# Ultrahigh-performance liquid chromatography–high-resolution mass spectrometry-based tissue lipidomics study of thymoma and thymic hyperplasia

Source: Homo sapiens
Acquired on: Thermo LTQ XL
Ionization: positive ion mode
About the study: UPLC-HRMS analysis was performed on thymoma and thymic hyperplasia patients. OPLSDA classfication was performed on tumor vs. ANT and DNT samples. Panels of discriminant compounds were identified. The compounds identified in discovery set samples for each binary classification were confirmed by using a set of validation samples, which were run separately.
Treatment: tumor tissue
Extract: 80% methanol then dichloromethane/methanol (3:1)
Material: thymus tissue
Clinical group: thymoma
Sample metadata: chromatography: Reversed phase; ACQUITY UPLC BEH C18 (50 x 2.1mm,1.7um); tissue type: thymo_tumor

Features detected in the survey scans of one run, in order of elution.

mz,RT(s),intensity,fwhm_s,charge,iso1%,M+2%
728.602,584,4.9e4,13,1,44,10
627.524,584,8.5e3,10,-,-,-
773.658,584,6.7e3,15,1,67,-
812.584,584,5.5e3,13,-,-,-
750.600,585,5.1e4,11,1,44,-
660.554,585,2.5e4,12,1,45,-
769.582,585,2.0e4,11,-,-,-
884.518,585,1.5e4,18,-,-,-
745.619,585,1.2e4,13,1,58,-
627.512,585,1.0e4,11,1,57,52
564.529,585,9.6e3,7,-,-,-
769.491,585,9.2e3,11,-,-,-
198.668,585,7.5e3,8,-,-,-
192.391,585,5.0e3,14,-,-,-
768.583,585,4.7e4,12,1,51,-
768.513,585,4.2e4,7,1,52,16
796.572,585,2.4e4,14,-,-,-
768.492,585,1.7e4,11,1,40,-
658.537,585,1.7e4,12,-,-,-
686.570,585,1.1e4,11,-,-,-
768.445,585,1.1e4,3,-,-,-
768.407,585,6.3e3,12,-,-,-
889.647,585,5.8e3,22,-,-,-
761.607,585,5.5e3,10,-,-,-
790.531,586,2.3e4,15,1,51,-
592.566,586,1.2e4,20,-,-,-
273.493,586,1.1e4,9,-,-,-
856.524,586,9.7e3,19,-,-,-
603.502,586,6.1e3,5,-,-,-
331.339,586,5.0e3,5,-,-,-
820.618,587,6.5e4,13,1,45,-
585.591,587,1.7e4,13,1,40,-
504.494,587,8.5e3,25,-,-,-
768.598,588,2.6e4,14,1,42,-
688.585,588,1.3e4,13,1,56,-
627.501,588,9.5e3,12,-,-,-
747.561,588,6.9e3,13,-,-,-
687.573,588,6.5e3,13,-,-,-
429.196,588,5.6e3,5,-,-,-
898.572,588,5.5e3,9,-,-,-
906.500,588,5.2e3,19,1,58,-
502.496,589,1.5e4,40,-,-,-
768.624,589,1.4e4,13,1,57,-
684.554,589,8.6e3,10,1,36,-
528.511,589,8.5e3,25,-,-,-
885.522,589,8.3e3,15,-,-,-
712.585,589,6.8e3,12,1,68,-
612.541,590,9.5e3,20,1,49,-
813.599,590,6.9e3,6,-,-,-
530.321,590,5.4e3,14,-,-,-
882.603,591,3.5e4,14,1,42,12
565.561,591,8.9e3,17,-,-,-
591.577,591,6.7e3,13,1,38,-
738.601,591,5.3e3,8,-,-,-
768.631,592,6.1e3,5,-,-,-
784.583,593,4.4e4,14,1,40,27
776.614,593,2.4e4,14,-,-,-
824.639,593,1.0e4,16,1,25,-
823.637,596,4.4e4,16,-,-,-
196.778,596,1.0e4,18,-,-,-
826.628,597,2.5e4,16,1,49,-
777.617,597,1.1e4,14,-,-,-
115.122,598,3.8e4,59,-,-,-
143.154,598,7.1e3,17,-,-,-
118.086,599,8.2e4,36,-,-,-
111.091,599,3.2e4,55,-,-,-
777.560,601,2.9e4,13,-,-,-
113.107,602,6.1e4,70,-,-,-
641.616,603,1.1e4,15,1,35,-
776.558,604,7.9e4,13,-,-,-
778.561,606,6.6e3,13,-,-,-
553.536,606,5.2e3,19,-,-,-
118.086,607,7.9e4,13,-,-,-
794.604,607,6.6e4,14,1,46,-
771.571,607,2.1e4,14,1,22,-
770.552,607,1.1e4,7,-,-,-
661.633,608,1.5e4,19,-,-,-
712.232,608,1.3e4,16,-,-,-
812.518,608,6.7e3,5,-,-,-
564.530,608,5.8e3,9,1,57,-
812.643,609,5.0e4,6,1,50,-
812.581,609,4.4e4,17,1,47,19
540.533,609,2.9e4,15,1,27,-
812.541,609,1.5e4,7,-,-,-
834.594,609,1.5e4,18,-,-,-
552.533,609,1.3e4,14,-,-,-
196.774,609,8.5e3,3,-,-,-
812.473,609,6.5e3,14,1,44,-
812.708,609,6.4e3,7,-,-,-
429.178,609,5.3e3,15,-,-,-
597.589,609,5.2e3,14,1,38,-
744.586,610,8.4e4,15,1,35,7
812.569,610,2.4e4,18,1,63,26
273.493,610,8.3e3,23,-,-,-
812.448,610,7.4e3,7,3,94,-
585.590,610,7.3e3,18,1,53,-
812.771,610,6.5e3,16,-,-,-
812.655,611,3.9e4,16,1,47,14
812.671,611,1.8e4,12,1,52,28
812.715,611,1.1e4,15,1,48,-
812.507,611,9.5e3,11,-,-,-
835.665,611,5.2e3,10,-,-,-
928.581,612,9.1e3,17,1,66,-
713.233,612,7.8e3,15,1,65,-
785.652,612,7.8e3,17,-,-,-
812.412,612,6.0e3,8,3,119,-
616.575,613,1.5e4,17,-,-,-
203.156,613,1.0e4,18,-,-,-
522.595,613,7.5e3,31,-,-,-
605.502,613,5.7e3,28,-,-,-
915.663,613,5.2e3,12,-,-,-
203.407,613,5.2e3,16,-,-,-
429.175,613,5.1e3,24,-,-,-
790.625,613,4.9e3,18,-,-,-
745.619,614,3.8e4,14,-,-,-
196.779,614,1.1e4,9,-,-,-
688.199,614,9.1e3,8,1,46,-
198.662,614,8.2e3,17,-,-,-
603.507,614,6.2e3,13,-,-,-
750.588,615,1.4e4,14,-,-,-
747.561,615,9.3e3,13,-,-,-
812.750,615,8.0e3,14,1,52,-
766.536,615,5.0e3,14,-,-,-
812.676,616,1.2e4,8,-,-,-
605.514,616,7.8e3,7,-,-,-
603.496,616,7.0e3,10,-,-,-
812.457,616,6.5e3,18,3,104,-
662.636,616,6.1e3,22,-,-,-
914.659,616,5.9e3,15,-,-,-
744.525,616,5.8e3,7,-,-,-
816.571,617,4.8e4,35,1,39,13
840.634,617,2.3e4,22,1,23,-
813.586,617,2.1e4,9,-,-,-
198.664,617,7.5e3,10,-,-,-
606.525,617,6.8e3,9,-,-,-
860.519,617,5.5e3,17,-,-,-
794.639,617,5.3e3,22,-,-,-
812.804,617,4.9e3,15,-,-,-
812.540,618,1.5e4,23,1,60,-
877.545,619,1.4e4,30,-,-,-
790.524,619,1.3e4,20,1,45,-
790.600,619,1.1e4,20,1,44,-
605.527,619,5.9e3,19,-,-,-
835.613,620,2.1e4,32,-,-,-
801.616,621,1.2e4,53,-,-,-
196.775,621,1.0e4,9,-,-,-
797.648,621,9.4e3,19,1,47,-
790.517,621,7.3e3,10,-,-,-
795.591,621,7.2e3,8,-,-,-
790.626,621,5.1e3,7,-,-,-
813.537,623,6.0e3,7,-,-,-
825.615,624,1.2e4,14,-,-,-
714.601,626,1.2e4,16,1,51,-
824.612,627,2.3e4,18,-,-,-
720.612,627,1.0e4,18,-,-,-
686.569,627,9.8e3,17,1,51,-
605.519,627,7.8e3,15,-,-,-
771.634,627,7.2e3,14,-,-,-
878.549,627,7.1e3,29,-,-,-
196.778,628,1.0e4,5,-,-,-
750.614,628,5.5e3,15,-,-,-
746.574,629,2.7e4,18,1,35,-
747.646,629,8.2e3,15,-,-,-
151.096,629,7.6e3,33,-,-,-
385.349,629,6.3e3,27,-,-,-
104.070,630,1.9e4,55,-,-,-
720.562,631,1.2e4,12,-,-,-
768.585,631,7.6e3,19,1,55,26
186.653,631,5.4e3,20,-,-,-
720.558,632,8.5e3,18,-,-,-
865.647,633,1.1e4,19,-,-,-
746.541,633,6.5e3,6,1,51,-
862.571,633,5.8e3,12,-,-,-
550.626,634,6.2e3,31,-,-,-
746.660,635,9.5e3,13,1,39,-
196.776,635,9.3e3,22,-,-,-
746.646,636,1.5e4,14,1,32,-
639.493,636,6.0e3,12,1,42,-
528.511,637,1.2e4,52,-,-,-
746.545,637,7.7e3,12,-,-,-
746.673,637,7.2e3,13,1,48,-
754.572,639,6.7e4,13,1,35,8
196.772,639,8.3e3,8,-,-,-
797.587,639,5.3e3,14,-,-,-
734.568,642,3.0e4,19,-,-,-
198.668,642,5.2e3,12,-,-,-
502.291,643,3.7e4,17,1,21,-
780.588,643,1.1e4,17,1,45,-
480.306,644,6.7e3,18,-,-,-
790.536,645,6.2e3,7,-,-,-
572.255,645,5.6e3,12,-,-,-
799.627,646,1.6e4,19,-,-,-
584.522,646,4.9e3,20,1,39,-
596.596,647,8.1e4,14,1,28,5
842.587,647,5.0e3,28,-,-,-
612.553,648,9.9e3,27,-,-,-
580.583,649,9.2e3,20,-,-,-
196.778,649,7.4e3,9,-,-,-
502.496,652,3.4e4,49,-,-,-
579.580,652,2.2e4,41,-,-,-
